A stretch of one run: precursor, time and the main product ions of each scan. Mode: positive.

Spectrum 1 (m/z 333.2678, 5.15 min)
67.0978 ... 48;
136.0790 ... 53;
144.0924 ... 57;
159.0782 ... 136;
187.1081 ... 81;
194.1168 ... 69;
206.1298 ... 154;
207.0987 ... 94;
213.1613 ... 54;
229.0750 ... 86;
235.1261 ... 58;
246.1245 ... 59;
246.1591 ... 121;
247.1303 ... 999;
248.1371 ... 202;
271.1004 ... 57;
275.1998 ... 103;
287.1527 ... 55;
292.2217 ... 88;
298.2216 ... 52;
315.1918 ... 99;
331.1550 ... 66

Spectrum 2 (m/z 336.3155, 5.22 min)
113.0579 ... 271;
143.0956 ... 282;
164.1066 ... 502;
165.1129 ... 666;
180.1000 ... 954;
182.1173 ... 243;
217.1570 ... 316;
220.1244 ... 248;
221.1529 ... 350;
227.1826 ... 248;
232.1004 ... 265;
258.2872 ... 248;
269.1999 ... 248;
273.1878 ... 248;
274.1951 ... 243;
291.1899 ... 768;
292.1874 ... 254;
318.2384 ... 999;
318.8925 ... 260;
319.2403 ... 497;
334.2380 ... 401;
334.8131 ... 288

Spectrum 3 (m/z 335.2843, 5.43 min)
113.0563 ... 121;
121.1096 ... 140;
131.0819 ... 132;
137.9258 ... 149;
166.0494 ... 135;
173.0890 ... 193;
183.0315 ... 127;
205.0780 ... 157;
205.9081 ... 146;
206.1143 ... 999;
207.1181 ... 206;
221.1171 ... 135;
221.1915 ... 143;
233.1749 ... 121;
247.1389 ... 127;
271.1724 ... 129;
288.1624 ... 157;
292.2318 ... 154;
293.2027 ... 132;
296.2216 ... 124;
298.2353 ... 132;
299.2017 ... 127

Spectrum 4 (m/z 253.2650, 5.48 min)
105.0662 ... 189;
109.0986 ... 112;
119.0850 ... 261;
121.1007 ... 155;
133.1019 ... 318;
137.0963 ... 153;
137.1289 ... 179;
138.1011 ... 170;
147.1163 ... 378;
151.1134 ... 130;
151.1457 ... 151;
153.1292 ... 175;
157.1248 ... 115;
161.1320 ... 506;
165.1256 ... 156;
179.1429 ... 144;
191.1778 ... 206;
193.1895 ... 146;
217.1945 ... 999;
218.1974 ... 115;
235.2046 ... 522;
236.2022 ... 270

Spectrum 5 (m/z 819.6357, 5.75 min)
146.9790 ... 158;
157.0220 ... 59;
158.9628 ... 72;
194.9399 ... 58;
203.1109 ... 63;
221.0571 ... 54;
223.1400 ... 62;
245.1098 ... 56;
321.1462 ... 110;
327.0816 ... 68;
355.1600 ... 63;
399.2306 ... 58;
421.2323 ... 999;
422.2354 ... 146;
423.2331 ... 94;
589.0790 ... 54;
597.0967 ... 58;
620.4697 ... 57;
676.9691 ... 61;
716.9775 ... 58;
747.3199 ... 56;
777.5809 ... 62

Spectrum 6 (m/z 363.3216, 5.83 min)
175.1445 ... 105;
178.9065 ... 130;
207.1173 ... 105;
227.9508 ... 88;
243.2036 ... 110;
250.0876 ... 118;
271.1557 ... 120;
272.7701 ... 132;
273.8524 ... 86;
295.2153 ... 105;
305.2826 ... 122;
325.0189 ... 125;
325.2628 ... 125;
351.1847 ... 98;
361.1569 ... 108;
361.2350 ... 999

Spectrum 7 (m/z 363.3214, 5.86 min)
109.0242 ... 77;
117.0190 ... 100;
131.0884 ... 77;
165.9747 ... 77;
170.1146 ... 99;
171.1152 ... 81;
180.1113 ... 75;
211.1312 ... 79;
223.1337 ... 75;
250.3078 ... 90;
263.1649 ... 84;
292.0986 ... 83;
302.0473 ... 156;
320.1263 ... 77;
327.2213 ... 84;
330.9935 ... 77;
332.0731 ... 113;
345.1569 ... 113;
351.1882 ... 97;
353.9230 ... 102;
361.1521 ... 79;
361.2341 ... 999

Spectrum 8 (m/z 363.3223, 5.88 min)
149.0260 ... 130;
158.9625 ... 99;
160.0456 ... 92;
165.8979 ... 88;
196.1025 ... 88;
210.0714 ... 88;
211.1138 ... 86;
213.0960 ... 88;
222.0086 ... 147;
226.9515 ... 88;
227.1643 ... 94;
232.1638 ... 109;
237.9845 ... 86;
267.1729 ... 105;
283.0157 ... 109;
286.1373 ... 96;
297.1362 ... 99;
319.1800 ... 86;
327.1998 ... 90;
334.8528 ... 94;
349.1589 ... 96;
361.2351 ... 999

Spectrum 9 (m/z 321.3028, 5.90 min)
107.0080 ... 309;
122.0967 ... 241;
133.0069 ... 232;
134.1037 ... 227;
141.1268 ... 232;
141.9719 ... 236;
161.0996 ... 246;
175.1130 ... 270;
193.0855 ... 256;
199.1348 ... 236;
199.1747 ... 251;
207.0988 ... 937;
219.0215 ... 265;
219.0998 ... 729;
241.1886 ... 434;
248.1123 ... 246;
275.0421 ... 256;
277.2191 ... 430;
278.2157 ... 328;
301.1836 ... 232;
317.1683 ... 372;
319.1898 ... 999

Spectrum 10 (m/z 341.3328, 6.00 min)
155.0829 ... 686;
157.0442 ... 596;
158.9726 ... 566;
160.1237 ... 999;
175.0313 ... 522;
237.0002 ... 552;
239.1494 ... 611;
251.1933 ... 552;
255.0999 ... 611;
263.1297 ... 671;
271.2047 ... 626;
275.1965 ... 656;
281.1343 ... 566;
282.9153 ... 731;
303.1758 ... 552;
321.2952 ... 552;
331.2262 ... 596;
339.1945 ... 641;
339.2510 ... 999

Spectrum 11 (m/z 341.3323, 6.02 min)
85.0236 ... 500;
107.0881 ... 736;
107.9670 ... 604;
133.0984 ... 552;
142.0855 ... 723;
157.1088 ... 657;
163.1120 ... 565;
166.0976 ... 644;
175.0126 ... 512;
203.1784 ... 683;
237.0796 ... 578;
239.1767 ... 749;
252.1428 ... 946;
257.1917 ... 657;
258.1915 ... 526;
259.0747 ... 539;
263.1989 ... 775;
275.1944 ... 526;
320.1544 ... 683;
321.2429 ... 999;
325.2048 ... 539;
339.2505 ... 526

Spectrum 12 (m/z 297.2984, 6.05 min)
103.9547 ... 575;
131.1179 ... 698;
148.1446 ... 575;
149.0858 ... 548;
155.1075 ... 657;
162.9762 ... 671;
171.1124 ... 589;
175.1548 ... 548;
193.1578 ... 630;
194.0651 ... 999;
195.1338 ... 602;
214.9266 ... 876;
235.1747 ... 657;
242.1957 ... 616;
261.1896 ... 548;
261.2442 ... 602;
275.2531 ... 575;
277.2139 ... 616;
293.0580 ... 575;
295.1874 ... 561;
295.2303 ... 657;
295.2550 ... 753

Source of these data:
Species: Cyanobacteria
Mass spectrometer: maXis
Preparation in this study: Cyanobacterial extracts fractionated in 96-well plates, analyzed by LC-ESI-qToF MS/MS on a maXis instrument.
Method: LC-ESI-qToF MS/MS, maXis
Project: Cyanobacteria
